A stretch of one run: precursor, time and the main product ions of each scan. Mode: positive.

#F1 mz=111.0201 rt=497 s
78.9965 6
83.0450 5
88.0032 26
88.9854 6
96.0099 4
97.0099 100
97.0824 3
98.0074 17
98.9320 4
100.0090 2
106.0153 55
107.0120 17
108.0160 4

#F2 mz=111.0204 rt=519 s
76.9919 3
78.9974 4
88.0028 12
89.0044 16
93.0016 4
93.0462 3
97.0097 100
98.0066 18
100.0103 6
101.0086 9
105.9806 3
106.0141 96
107.0153 5
108.9176 4
111.0201 4

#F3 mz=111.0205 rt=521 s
78.9968 13
88.0030 30
97.0095 100
98.0040 4
99.0357 4
100.0138 7
106.0145 48
107.0103 15
108.8849 5
109.0196 20

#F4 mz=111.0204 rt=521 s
80.0014 3
87.9889 4
88.0044 18
89.0022 4
97.0094 100
98.0065 16
99.9485 6
106.0143 54
106.0652 5
107.0112 6
109.0149 5
111.0186 5

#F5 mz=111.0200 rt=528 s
74.9376 4
88.0040 54
93.0026 4
97.0107 100
97.0451 3
97.1083 4
97.1305 3
97.9565 5
98.0067 19
101.8804 8
106.0138 97
107.0154 5
108.0114 9
109.0193 16

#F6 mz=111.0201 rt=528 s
88.0046 17
88.9997 3
96.9789 5
97.0101 100
97.0610 5
98.0064 16
100.0161 6
102.9531 4
105.0147 3
106.0158 71
107.0128 13
109.0183 9
111.0208 9

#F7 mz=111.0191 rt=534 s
87.0024 6
88.0046 18
89.0024 6
97.0103 100
98.0075 15
105.9882 7
106.0142 36
107.0127 18
109.0199 5

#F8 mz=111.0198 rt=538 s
89.0013 23
97.0101 100
98.0079 46
106.0152 91
107.0110 18
111.0207 19

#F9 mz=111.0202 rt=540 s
78.9990 8
79.9965 6
88.0031 30
96.9352 6
97.0098 100
97.0705 5
98.0061 7
102.9492 8
106.0130 49
107.0114 20
108.0104 8

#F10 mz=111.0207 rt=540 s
88.0040 10
97.0100 100
98.0081 11
106.0147 60
107.0121 17
109.0204 9

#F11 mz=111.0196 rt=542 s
78.9977 7
88.0048 9
97.0099 100
97.0534 8
97.0825 7
98.0067 7
103.0694 8
105.9821 6
106.0149 50
107.0023 14

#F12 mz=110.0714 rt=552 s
88.0038 27
89.0023 10
97.0098 24
100.0131 6
106.0139 14
110.0690 100

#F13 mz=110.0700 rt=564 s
88.0050 9
88.0412 11
97.0062 13
100.0185 19
106.0150 34
110.0708 100

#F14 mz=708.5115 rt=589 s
251.0504 10
327.0800 27
328.0831 8
383.1415 16
384.1425 4
439.2025 50
440.2024 9
495.2668 96
496.2684 28
497.2789 5
551.3283 17
552.3315 7
607.3922 27
608.3923 9
663.4542 100
664.4589 42
665.4611 9
706.1510 3
706.4879 5
708.5120 12

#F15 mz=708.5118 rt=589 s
251.0481 6
327.0785 14
328.0818 2
383.1433 11
384.1427 2
439.2026 23
440.2098 6
495.2664 38
496.2674 14
551.3297 11
552.3290 3
607.3915 22
608.3961 10
663.4551 100
664.4593 48
665.4596 9
706.4812 2
708.5121 10

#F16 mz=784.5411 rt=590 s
105.0698 48
106.0729 7
122.0961 100
123.0944 10
124.0869 72
251.0511 6
327.0797 13
328.0796 4
383.1388 8
439.2028 13
440.2011 3
495.1995 2
495.2650 19
496.2693 9
497.2749 2
551.3285 8
607.3941 6
663.4525 31
664.4564 14
665.4681 2
784.5445 10

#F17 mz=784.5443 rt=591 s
105.0696 53
106.0743 5
122.0965 100
123.0957 14
124.0871 66
125.0740 2
125.0920 8
251.0462 3
327.0762 13
383.1441 7
439.2032 11
440.2037 3
495.2161 2
495.2646 32
496.2664 6
551.3282 6
552.3391 3
607.3832 5
608.3957 4
663.4543 33
664.4664 13
665.4526 3
784.5399 10

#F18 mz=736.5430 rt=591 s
75.0980 100
117.0850 11
142.9807 10
144.0730 11
164.0067 12
186.1166 10
190.9039 14
233.1788 10
251.0537 13
305.1661 12
306.1953 10
355.0145 13
364.1358 11
393.1577 11
492.3171 11
493.3478 17
495.2787 18
525.3498 14
551.3295 10
607.3970 15
649.1592 11
663.4583 33
664.4408 16
664.4801 15
692.4260 12
706.1533 18
734.5619 12
736.5419 58

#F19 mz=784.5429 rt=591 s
105.0700 38
106.0738 4
122.0959 100
123.0969 7
124.0860 56
125.0807 7
251.0471 2
327.0768 5
383.1408 4
439.2009 10
440.2172 3
495.2656 15
496.2700 7
551.3295 5
607.3946 6
608.4011 2
663.4504 23
664.4598 8
665.4572 2
784.5401 12

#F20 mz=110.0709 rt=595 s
107.0119 6
110.0724 100

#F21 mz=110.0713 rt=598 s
97.0001 2
110.0702 100

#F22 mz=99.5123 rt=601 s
78.9995 4
88.0046 22
89.0012 3
92.9489 2
96.0085 5
97.0094 100
98.0069 9

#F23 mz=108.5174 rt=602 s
77.9967 3
79.0040 2
87.0039 86
87.0626 2
88.0045 14
89.0039 2
90.9475 2
95.0110 10
96.0095 100
97.0071 11
97.0334 2
97.9516 3
98.0135 7
99.0143 7
99.9475 2
104.0189 4
105.0155 12
106.0149 16

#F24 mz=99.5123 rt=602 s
74.9379 3
79.0006 4
87.0036 11
88.0042 33
89.0011 3
92.9465 2
96.0085 12
97.0096 100
98.0046 8

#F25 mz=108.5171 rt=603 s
77.9993 6
86.0048 9
87.0037 78
88.0048 5
94.0127 2
95.0107 11
96.0088 100
97.0086 7
97.0663 2
98.0139 4
99.9467 4
104.0172 3
105.0145 15
106.0155 6

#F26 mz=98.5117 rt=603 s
74.9378 3
78.0011 6
79.0066 4
79.0180 5
86.0049 7
87.0038 100
87.0839 3
88.0032 18
89.9661 3
90.9484 3
96.0084 79
96.0534 4
97.0093 40

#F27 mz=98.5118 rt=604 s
77.9992 7
86.0063 4
87.0037 87
88.0070 3
88.0223 3
90.9479 5
95.0103 3
96.0093 100
97.0085 17

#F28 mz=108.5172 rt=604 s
77.9951 2
86.0063 17
87.0038 100
95.0105 11
96.0091 74
97.0105 5
99.0156 4
100.9427 2
104.0181 6
105.0128 12

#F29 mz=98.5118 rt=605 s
77.9996 3
87.0036 75
88.0059 5
90.9474 2
95.0107 4
96.0087 100
97.0096 8

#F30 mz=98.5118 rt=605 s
78.0002 6
87.0039 93
87.0423 2
88.0030 4
90.9473 6
95.0109 4
96.0090 100
97.0110 14

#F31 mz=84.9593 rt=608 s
84.9588 100

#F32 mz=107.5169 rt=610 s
86.0058 95
86.0254 12
86.9409 14
87.0031 60
87.1190 8
88.0228 16
88.9125 6
88.9495 5
89.9488 11
90.9500 9
95.0107 100
96.0085 84
97.9535 13
99.9456 11
100.9433 9
105.0146 9

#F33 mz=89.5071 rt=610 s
77.9986 3
86.0069 5
87.0039 100

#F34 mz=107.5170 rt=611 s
77.0032 17
77.9987 12
85.9356 8
86.0056 71
87.0033 63
88.9545 9
89.9214 15
89.9391 8
95.0127 80
95.9914 15
96.0088 100
97.9547 19
104.0155 20
106.0072 16

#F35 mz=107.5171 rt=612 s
76.9991 5
77.9981 4
84.0047 4
86.0069 39
86.0276 4
87.0033 23
87.0661 3
88.9338 4
88.9538 3
90.9483 5
93.0147 4
95.0118 100
95.0334 2
95.0992 3
96.0078 30
97.0135 4
97.0282 4
98.0157 11
98.9428 3
101.9454 3
104.0161 10
105.0176 10

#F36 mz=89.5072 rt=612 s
77.9990 3
86.0066 3
87.0039 100
88.0056 3

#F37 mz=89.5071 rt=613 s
77.9990 7
86.0060 3
87.0040 100

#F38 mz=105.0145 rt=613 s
77.9416 27
79.0571 27
97.0092 68
98.9490 22
103.0552 100

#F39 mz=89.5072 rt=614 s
77.9986 5
87.0040 100

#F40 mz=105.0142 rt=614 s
91.9467 52
95.0484 61
97.0107 76
103.0536 100

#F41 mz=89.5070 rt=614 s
77.9993 5
86.0078 4
87.0039 100

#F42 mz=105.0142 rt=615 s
79.0525 100
89.0025 79
94.0139 43
95.0478 45
97.0089 23
103.0539 100

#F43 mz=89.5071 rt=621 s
77.9983 7
86.0062 9
87.0032 100

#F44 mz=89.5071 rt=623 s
77.9989 8
82.9973 2
86.0063 6
87.0042 100

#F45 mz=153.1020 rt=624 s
84.9383 14
84.9607 10
108.9592 22
111.9755 19
113.9479 12
113.9629 8
115.9370 10
115.9626 9
116.9709 14
122.0816 9
123.0931 40
124.0858 14
129.0182 9
130.0146 12
130.9918 10
131.9822 25
135.0702 31
135.0880 41
136.0916 16
145.9451 11
153.1003 100

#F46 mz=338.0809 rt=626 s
84.9596 9
102.9669 8
115.9731 11
118.9421 8
131.0747 9
182.9889 8
197.0057 8
202.9688 15
215.1235 8
245.8895 10
261.0035 9
267.0420 18
269.0530 10
271.0734 22
282.8796 10
287.0693 8
292.0503 8
292.8713 13
294.0817 8
297.0464 9
309.8649 11
313.1105 11
315.0628 100
315.1375 8
316.0667 26
331.1127 16
332.1202 9
333.0854 9

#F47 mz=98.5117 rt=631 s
77.9957 17
86.9600 11
87.0033 100
92.0915 12
96.0090 64

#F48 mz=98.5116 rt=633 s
82.0388 7
86.0056 7
87.0042 93
90.9382 4
94.9989 4
96.0087 100

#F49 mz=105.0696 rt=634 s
79.0537 15
103.0547 7
105.0680 100

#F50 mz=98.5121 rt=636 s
76.9972 4
77.9977 9
79.0172 5
87.0047 100
88.9523 4
89.9409 9
89.9633 2
90.9431 3
95.9780 6
96.0093 100

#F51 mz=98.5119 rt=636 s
77.9971 6
86.0084 9
87.0038 100
88.9380 5
90.9473 8
96.0110 84
97.0095 4

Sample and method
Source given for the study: Escherichia coli
MS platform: maXis 4G
Study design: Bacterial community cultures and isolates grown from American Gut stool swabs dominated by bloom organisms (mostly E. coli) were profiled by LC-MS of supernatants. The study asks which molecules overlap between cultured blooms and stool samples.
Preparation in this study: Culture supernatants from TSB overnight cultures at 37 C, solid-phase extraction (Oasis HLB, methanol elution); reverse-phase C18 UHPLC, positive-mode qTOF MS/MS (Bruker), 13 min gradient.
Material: culture supernatant
Medium: tryptic soy broth
Extract: solid-phase extraction, methanol eluate
Dataset: AMG Bloom Attack
